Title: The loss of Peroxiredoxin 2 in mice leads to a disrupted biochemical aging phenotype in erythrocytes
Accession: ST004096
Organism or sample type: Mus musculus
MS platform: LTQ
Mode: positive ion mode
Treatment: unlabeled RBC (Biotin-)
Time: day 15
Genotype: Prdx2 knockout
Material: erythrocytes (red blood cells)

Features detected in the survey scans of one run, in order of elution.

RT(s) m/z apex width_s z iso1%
311 472.3 8.9e4 3 - -
311 207.1 6.8e4 10 - -
311 856.2 6.1e4 6 - -
311 477.4 5.2e4 3 - -
311 163.2 3.0e4 4 - -
311 616.3 2.1e4 6 - -
311 508.4 1.2e4 3 - -
311 793.7 8.4e4 2 - -
311 676.4 3.3e4 2 - -
311 466.1 4.5e4 5 - -
311 758.4 4.5e4 4 - -
311 739.2 4.2e4 4 - -
311 467.8 3.9e4 2 - -
311 517.3 2.2e4 5 - -
311 142.3 2.0e4 2 - -
311 487.3 1.6e4 4 - -
311 482.0 1.5e4 2 - -
311 914.3 1.2e4 2 - -
312 383.3 7.9e4 4 - -
312 644.4 6.7e4 2 - -
312 904.1 4.1e4 7 - -
312 379.9 3.3e4 4 - -
312 664.4 2.8e4 7 - -
312 618.4 1.6e4 3 - -
312 479.5 1.6e4 4 - -
312 654.2 1.3e4 3 - -
312 836.9 8.9e4 3 - -
312 740.2 8.4e4 2 - -
312 463.9 8.4e4 2 - -
312 667.3 8.1e4 2 - -
312 489.4 7.8e4 2 - -
312 768.5 6.9e4 2 - -
312 344.2 6.5e4 3 - -
312 321.3 6.3e4 2 - -
312 723.7 5.2e4 4 1 31
312 456.1 5.2e4 4 - -
312 838.3 3.9e4 7 - -
312 469.4 1.5e4 2 - -
312 507.0 1.3e4 3 - -
313 649.5 2.8e4 2 - -
